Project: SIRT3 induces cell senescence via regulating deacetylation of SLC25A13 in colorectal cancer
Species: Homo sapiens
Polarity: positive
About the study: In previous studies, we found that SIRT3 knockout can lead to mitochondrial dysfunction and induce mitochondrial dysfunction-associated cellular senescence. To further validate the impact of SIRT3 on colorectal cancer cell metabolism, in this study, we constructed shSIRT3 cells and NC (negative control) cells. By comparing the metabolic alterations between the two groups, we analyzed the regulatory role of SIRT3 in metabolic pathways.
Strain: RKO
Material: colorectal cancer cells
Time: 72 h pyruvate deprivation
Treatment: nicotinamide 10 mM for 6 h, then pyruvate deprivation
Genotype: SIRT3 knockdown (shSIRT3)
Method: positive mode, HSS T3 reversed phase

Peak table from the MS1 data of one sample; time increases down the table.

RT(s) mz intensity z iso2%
579 185.1137 5.5e5 - -
579 173.0847 3.1e5 - -
580 309.2254 7.0e5 - -
580 687.6857 6.0e5 3 -
580 846.1615 4.1e5 - -
581 705.3016 5.9e5 - -
581 364.6784 4.7e5 - -
582 345.2186 6.8e5 - -
582 173.1132 4.4e5 - -
582 329.6758 4.1e5 - -
583 114.0731 1.9e6 - -
583 290.2673 1.6e6 - -
583 705.3855 5.8e5 - -
583 857.4660 4.3e5 - -
583 333.3092 3.0e5 - -
584 323.2046 3.6e5 - -
584 160.0417 3.1e5 - -
585 146.0594 1.1e6 - -
586 168.1011 7.1e5 - -
586 214.1063 5.7e5 - -
586 260.2206 4.4e5 - -
586 345.1864 3.4e5 - -
586 388.2242 2.4e6 1 -
586 194.6160 1.7e6 2 -
586 372.6939 3.5e5 - -
587 228.1219 2.3e6 - -
587 182.1167 2.3e6 - -
587 244.2258 2.1e6 - -
587 471.3042 6.1e5 - -
588 219.1733 4.0e5 - -
588 176.0698 3.3e5 - -
589 403.0901 4.3e5 - -
589 288.2517 3.3e5 - -
589 112.5194 3.0e5 - -
590 779.8781 3.1e5 - -
591 167.1059 3.9e5 - -
592 714.9724 3.6e5 - -
592 211.1682 3.5e5 - -
592 857.1647 3.1e5 - -
593 558.2451 2.3e6 1 -
593 361.1408 9.6e5 - -
593 110.5216 7.2e5 - -
593 383.1226 4.5e5 - -
594 183.0772 1.6e6 - -
594 98.9842 1.3e6 - -
594 129.1269 5.5e5 - -
595 604.3228 2.2e6 1 -
595 123.0801 5.0e5 - -
595 295.1470 4.0e5 - -
595 452.1827 3.2e5 - -
596 262.1060 2.9e6 1 -
596 216.1008 1.3e6 - -
596 284.0879 4.3e5 - -
597 260.2570 1.1e6 - -
597 302.1367 9.9e5 2 -
597 545.2610 9.3e5 1 -
598 273.1341 3.0e6 2 -
598 308.0894 1.3e6 - -
598 238.1789 7.2e5 - -
598 293.1035 5.4e5 - -
599 230.1739 1.5e6 - -
599 225.0139 6.9e5 - -
599 252.1556 5.0e5 - -
599 145.1216 3.6e5 - -
600 212.1634 1.7e6 - -
600 112.5194 4.2e5 - -
601 359.2342 4.7e6 1 5
601 284.0547 2.3e6 1 -
601 418.2597 5.6e5 - -
601 769.2373 3.2e5 - -
601 193.1302 3.1e5 - -
602 180.1209 3.4e6 2 -
602 372.7303 1.4e6 2 -
603 257.2209 4.5e6 1 -
603 279.2027 1.3e6 - -
603 240.1944 6.3e5 - -
604 232.1354 6.6e5 - -
604 372.6941 3.5e5 - -
604 532.1971 3.3e5 - -
605 269.1998 3.9e6 1 -
605 195.1595 1.4e6 - -
605 268.1920 5.1e5 - -
605 302.2673 3.1e5 - -
606 340.1558 2.2e6 1 -
606 395.1251 4.2e5 - -
607 238.1764 1.5e6 1 -
607 181.1578 9.9e5 - -
607 110.5216 8.5e5 - -
607 372.1819 6.6e5 - -
607 163.1473 6.1e5 - -
607 334.2933 3.6e5 - -
608 198.1843 1.9e6 1 -
608 261.2523 4.3e5 - -
608 260.1479 3.2e5 - -
609 200.1635 4.9e5 - -
610 132.0650 4.6e5 - -
610 384.2933 4.2e5 - -
610 460.3242 4.1e5 - -
610 367.2669 4.0e5 - -
610 400.2494 3.5e5 - -
